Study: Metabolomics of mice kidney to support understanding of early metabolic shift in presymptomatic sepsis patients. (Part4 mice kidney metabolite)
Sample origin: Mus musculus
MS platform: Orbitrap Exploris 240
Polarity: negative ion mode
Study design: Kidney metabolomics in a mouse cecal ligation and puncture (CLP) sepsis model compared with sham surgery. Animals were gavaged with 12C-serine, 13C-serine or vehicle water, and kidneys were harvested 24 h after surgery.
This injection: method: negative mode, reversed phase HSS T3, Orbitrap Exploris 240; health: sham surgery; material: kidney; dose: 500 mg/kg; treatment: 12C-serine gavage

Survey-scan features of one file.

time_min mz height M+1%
8.78 146.939 1.2e6 -
8.79 299.919 5.8e5 -
8.80 411.305 4.8e7 27
8.80 457.311 4.1e7 29
8.80 823.618 1.2e7 53
8.80 112.986 6.3e6 2
8.80 525.299 4.5e6 30
8.80 447.282 4.0e6 26
8.80 474.301 3.7e6 26
8.80 479.293 2.9e6 26
8.80 845.600 2.9e6 53
8.80 68.996 2.6e6 -
8.80 311.169 2.1e6 15
8.80 202.079 1.6e6 13
8.80 723.482 1.6e6 41
8.80 511.230 1.5e6 29
8.80 557.234 1.1e6 31
8.80 470.288 1.1e6 29
8.80 876.530 1.0e6 73
8.80 859.594 7.8e5 53
8.80 540.234 7.4e5 44
8.80 923.543 6.5e5 54
8.80 912.506 6.4e5 86
8.80 552.234 6.3e5 42
8.80 130.944 6.2e5 -
8.80 625.223 5.2e5 35
8.80 410.299 4.5e5 -
8.80 543.257 4.5e5 37
8.82 536.170 5.3e5 -
8.83 721.487 1.1e6 40
8.83 547.281 7.7e5 -
8.84 309.174 6.4e6 15
8.84 556.228 2.1e6 -
8.84 546.199 9.2e5 -
8.89 145.931 2.8e6 -
8.94 100.934 2.8e6 -
8.94 532.020 1.7e6 37
8.94 521.991 7.5e5 34
8.95 311.169 4.1e6 18
9.04 353.200 1.9e6 18
9.06 145.931 2.9e6 -
9.08 436.132 7.7e5 21
9.08 446.161 7.4e5 20
9.16 421.227 4.5e6 22
9.18 397.226 1.1e6 20
9.25 68.996 1.6e6 -
9.25 441.253 7.6e5 23
9.27 100.934 3.2e6 -
9.34 145.931 2.3e6 -
9.34 485.279 4.9e5 25
9.35 100.934 2.7e6 -
9.39 293.179 1.3e6 17
9.43 325.184 4.8e6 18
9.44 100.934 3.4e6 -
9.44 145.931 3.3e6 -
9.44 101.941 4.8e5 -
9.58 145.931 2.4e6 -
9.64 100.934 1.7e6 -
9.68 145.931 2.4e6 -
9.70 100.934 1.9e6 -
9.84 100.934 6.1e6 -
9.84 145.931 2.9e6 -
9.84 129.936 1.6e6 2
9.93 100.934 2.8e6 -
9.93 337.206 4.5e5 18
9.96 612.331 6.0e5 37
9.99 606.039 4.8e5 46
10.01 100.934 3.1e6 -
10.01 339.200 1.8e6 18
10.03 564.331 4.9e5 30
10.05 328.098 5.1e5 20
10.07 145.931 2.4e6 -
10.16 100.934 1.9e6 -
10.20 145.931 2.4e6 -
10.26 100.934 2.9e6 -
10.35 145.931 2.4e6 -
10.42 100.934 3.1e6 -
10.44 125.873 1.4e6 -
10.53 100.934 4.0e6 -
10.53 200.859 4.7e5 -
10.61 145.931 3.3e6 -
10.66 145.931 2.9e6 -
10.72 145.931 2.6e6 -
10.76 145.931 2.8e6 -
10.78 100.934 2.8e6 -
10.82 145.931 2.5e6 -
10.83 100.934 2.8e6 -
10.87 100.934 1.9e6 -
10.94 145.931 2.6e6 -
11.04 125.873 1.4e6 -
11.06 145.931 3.0e6 -
11.10 100.934 3.5e6 -
11.20 145.931 2.4e6 -
11.27 100.934 3.0e6 -
11.36 100.934 1.8e6 -
11.37 68.996 1.2e6 -
11.41 145.931 2.5e6 -
11.49 145.931 2.6e6 -
11.49 200.859 9.2e5 -
11.55 100.934 4.5e6 -
11.55 145.931 3.5e6 -
11.55 200.859 1.2e6 -
11.55 352.853 6.8e5 -
11.55 529.802 4.8e5 -
11.58 68.996 1.2e6 -
11.77 100.934 3.1e6 -
11.90 145.931 2.6e6 -
11.94 100.934 3.7e6 -
11.94 200.859 7.3e5 -
12.05 68.996 1.2e6 -
12.24 145.931 2.5e6 -
12.28 100.934 3.4e6 -
12.28 145.931 2.8e6 -
12.38 145.931 2.8e6 -
12.38 100.934 2.2e6 -
12.44 100.934 3.7e6 -
12.45 145.931 3.0e6 -
12.58 100.934 1.9e6 -
12.67 100.934 2.9e6 -
12.74 100.934 1.8e6 -
12.76 145.931 3.0e6 -
12.77 100.934 4.2e6 -
12.77 101.934 4.6e5 -
12.95 145.931 2.3e6 -
12.98 100.934 2.1e6 -
13.01 100.934 3.2e6 -
13.01 454.135 8.4e5 24
13.01 464.164 6.2e5 21
13.02 68.996 1.5e6 -
13.07 145.931 2.3e6 -
13.14 100.934 2.7e6 -
13.16 125.873 1.4e6 -
13.19 100.934 2.2e6 -
13.22 145.931 2.9e6 -
13.37 200.859 8.3e5 -
13.43 145.931 3.1e6 -
13.44 100.934 4.8e6 -
13.44 101.934 5.9e5 -
13.44 200.859 4.6e5 -
13.59 100.934 2.9e6 -
13.63 145.931 3.0e6 -
13.63 100.934 2.0e6 -
13.76 100.934 3.5e6 -
13.81 100.934 1.8e6 -
13.93 100.934 3.1e6 -
14.10 100.934 3.7e6 -
14.15 125.873 1.5e6 -
14.15 101.934 4.4e5 -
14.18 135.902 2.9e6 1
14.18 212.911 8.4e5 -
14.18 252.916 4.9e5 -
14.19 100.934 1.9e7 -
14.19 145.931 7.3e6 2
14.19 200.859 6.7e6 -
14.19 144.923 5.6e6 -
14.19 529.802 4.8e6 -
14.19 129.936 3.4e6 3
14.19 352.853 3.1e6 -
14.19 202.079 2.3e6 14
14.19 500.784 2.0e6 -
14.19 515.823 1.8e6 13
14.19 201.859 1.5e6 -
14.19 115.921 1.3e6 -
14.19 183.856 1.1e6 -
14.19 101.941 1.0e6 7
14.19 98.939 9.9e5 -
14.19 660.709 9.8e5 -
14.19 85.947 9.5e5 -
14.19 338.874 9.3e5 -
14.19 527.807 8.6e5 -
14.19 116.929 8.1e5 -
14.19 132.923 7.6e5 -
14.19 99.926 6.9e5 -
14.19 420.841 5.5e5 -
14.19 158.939 5.2e5 -
14.19 199.851 5.0e5 -
14.19 102.932 4.8e5 -
14.19 119.908 4.8e5 -
14.19 350.858 4.5e5 -
14.41 100.934 8.7e6 -
14.41 145.931 4.0e6 -
14.41 200.859 6.6e5 -
14.43 412.192 1.2e6 25
14.46 68.996 1.4e6 -
14.48 112.986 2.9e6 -
14.60 100.934 3.2e6 -
14.65 145.931 3.1e6 -
14.76 145.931 5.2e6 -
14.77 125.873 1.4e6 -
14.79 100.934 7.4e6 -
14.79 200.859 1.5e6 -
14.79 352.853 1.0e6 8
14.79 529.803 7.1e5 13
